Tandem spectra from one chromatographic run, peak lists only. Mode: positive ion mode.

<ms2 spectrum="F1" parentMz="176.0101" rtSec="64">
<masses>86.0018 87.9978 95.0084 104.0147 115.9845 116.0027 125.0092</masses>
<heights>12 11 100 20 9 15 7</heights>
</ms2>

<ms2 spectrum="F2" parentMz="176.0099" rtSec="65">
<masses>77.9879 95.0092 97.0049 103.9946 104.0144 116.0055 120.9475 125.0155</masses>
<heights>30 100 13 12 59 27 11 14</heights>
</ms2>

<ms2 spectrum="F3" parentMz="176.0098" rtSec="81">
<masses>76.9974 86.0045 95.0095 95.0970 96.0039 102.9451 104.0151 107.0013 116.0035 125.0080</masses>
<heights>25 17 100 5 13 7 19 25 33 10</heights>
</ms2>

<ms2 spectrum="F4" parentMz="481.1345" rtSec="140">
<masses>89.0403 95.0471 107.0477 111.0465 127.0365 134.0378 135.0422 136.0458 139.0416 145.0289 149.0591 163.0391 164.0454 337.1059 379.0892 380.1101 435.2551</masses>
<heights>11 8 21 7 5 7 38 7 5 16 8 100 5 7 5 5 5</heights>
</ms2>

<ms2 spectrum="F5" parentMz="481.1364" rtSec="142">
<masses>89.0393 99.0444 105.0682 109.0182 109.0685 109.1021 110.1055 122.0745 123.0451 127.0401 128.0399 135.0410 138.0995 145.0278 163.0389 164.0481 165.0897 183.1023 211.0129 225.1008 266.0921 283.0942 289.0218 309.1342 319.0794 320.0899 327.1350 408.9815 435.1142 464.1201 481.1316</masses>
<heights>7 10 7 5 5 40 6 4 5 7 5 16 7 8 100 10 10 23 7 7 6 6 3 28 13 7 7 5 4 5 5</heights>
</ms2>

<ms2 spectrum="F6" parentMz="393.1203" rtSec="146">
<masses>95.0955 105.0394 121.0237 123.0445 129.0695 137.0233 151.0386 152.0642 153.0704 171.0771 173.0604 178.0259 179.0328 181.0647 182.0697 183.0828 199.0755 200.0831 205.0134 209.0494 210.0642 211.0760 214.0626 227.0699 228.0723 237.0417 239.0045 245.0834 255.0653 259.0947 260.0989 269.0748 273.0753 283.0603 287.0896 297.0761</masses>
<heights>5 9 6 13 5 13 29 6 50 7 6 5 15 72 5 9 100 6 14 12 7 13 5 62 19 32 5 4 63 82 6 8 5 8 22 10</heights>
</ms2>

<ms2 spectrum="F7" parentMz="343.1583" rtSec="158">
<masses>79.0209 80.0208 91.0556 95.0463 117.0707 119.0884 129.0912 131.0825 133.0616 137.0598 143.0803 144.0891 145.0661 147.1153 155.0847 157.0992 159.0804 163.1469 164.1180 171.0297 171.0763 173.1290 183.1206 187.1136 197.0799 201.0891 201.1264 202.1314 204.1131 210.9541 211.1091 219.1360 229.1187 247.1441 248.1040 265.1424</masses>
<heights>100 6 32 8 14 10 7 10 7 8 9 9 6 6 6 10 7 5 8 6 10 6 22 31 11 6 20 13 11 6 12 16 52 27 6 15</heights>
</ms2>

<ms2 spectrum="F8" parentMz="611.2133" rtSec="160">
<masses>136.9790 137.0256 286.0458 287.0577 287.1107 289.0360 297.0381 307.7533 314.0396 315.0571 331.0440 332.0490 333.0556 347.0206 347.0756 348.0801</masses>
<heights>2 3 4 4 2 10 6 2 11 3 16 12 2 2 100 22</heights>
</ms2>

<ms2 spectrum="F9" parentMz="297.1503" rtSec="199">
<masses>79.0543 84.0088 91.0538 93.0723 105.0463 107.0497 108.0515 119.0489 120.0570 163.0392 164.0392 172.0853 175.0350 228.7776</masses>
<heights>2 3 19 6 9 35 8 13 3 100 16 3 2 3</heights>
</ms2>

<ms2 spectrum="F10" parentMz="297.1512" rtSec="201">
<masses>91.0543 93.0695 105.0084 105.0457 105.0793 107.0490 111.0779 119.0509 119.0899 163.0397 164.0402 187.0336 202.0151 238.9938</masses>
<heights>8 4 11 22 8 46 5 19 5 100 9 4 5 4</heights>
</ms2>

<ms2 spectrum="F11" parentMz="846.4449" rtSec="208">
<masses>85.0272 107.0859 115.0384 116.9177 119.0854 119.8468 127.0403 129.0497 131.0829 135.0797 136.0912 147.0646 159.9197 175.0399 205.9579 253.0451 254.1644 263.1276 281.1383 295.1195 337.9149 347.9779 415.2092 416.2133 432.2413 437.1975 471.9599 808.0085</masses>
<heights>6 21 3 6 100 4 3 3 2 51 3 9 4 3 2 5 2 3 18 3 3 3 41 6 4 2 3 3</heights>
</ms2>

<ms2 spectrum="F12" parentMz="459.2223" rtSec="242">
<masses>79.0203 79.0553 93.0609 105.0656 107.0864 109.0981 119.0830 120.0904 125.0941 129.0710 131.0874 133.0997 135.1197 147.1272 159.1130 161.1384 162.1387 163.0392 164.0392 175.0392 175.1488 177.1237 177.1691 201.0568 201.1653 202.1480 202.1728 209.0530 219.1715 241.0880 287.1259 328.2084 363.1966 364.1957 381.2049 382.1970</masses>
<heights>21 7 13 8 15 4 14 5 4 4 8 26 8 6 10 9 4 100 8 5 7 8 5 4 26 5 6 3 19 4 3 4 17 8 82 18</heights>
</ms2>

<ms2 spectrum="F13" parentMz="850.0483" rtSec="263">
<masses>90.0154 175.9871 245.9332 247.0014 411.9472 431.9545 471.9559 543.9458 675.9807 695.9777 807.9990 808.1390 809.0067 850.0464</masses>
<heights>2 3 3 2 2 2 4 4 5 3 100 2 11 11</heights>
</ms2>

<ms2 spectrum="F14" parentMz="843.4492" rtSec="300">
<masses>79.0206 81.0695 93.0696 95.0851 105.0711 107.0844 109.1014 123.1016 133.1017 135.1175 137.1318 143.9208 147.1185 161.1337 174.1432 175.1498 177.1649 187.0376 201.1638 203.1787 204.1835 213.0534 269.0784 321.0804 323.2741 326.0764 365.2146 450.5281 499.2590 527.2524 605.3021 606.2966 619.3126 633.3171 729.4114 730.4108</masses>
<heights>31 5 4 38 12 9 36 4 25 13 5 3 29 17 6 8 6 3 6 100 23 5 3 3 3 3 7 4 3 6 5 3 5 4 58 12</heights>
</ms2>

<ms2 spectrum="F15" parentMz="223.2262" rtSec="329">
<masses>79.0524 80.0576 82.0709 91.0552 93.0660 94.0730 106.0475 107.0845 108.0868 109.0963 119.0614 120.0938 136.1128 149.1306 150.1350 151.1380 156.9845 178.0676 205.1890 206.1981 223.2241</masses>
<heights>10 10 22 43 12 22 10 22 15 12 21 10 15 52 100 10 6 7 10 11 15</heights>
</ms2>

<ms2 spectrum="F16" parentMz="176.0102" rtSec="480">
<masses>86.0030 86.9933 95.0104 96.0021 104.0110 104.1318 105.0530 107.0054 125.0125 136.9627 146.0081 159.9677</masses>
<heights>8 26 100 23 46 7 12 16 10 16 24 7</heights>
</ms2>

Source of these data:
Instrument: Maxis II HD Bruker q-TOF
Run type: standard
Material: 4-(2-hydroxyethyl)phenol
Dataset: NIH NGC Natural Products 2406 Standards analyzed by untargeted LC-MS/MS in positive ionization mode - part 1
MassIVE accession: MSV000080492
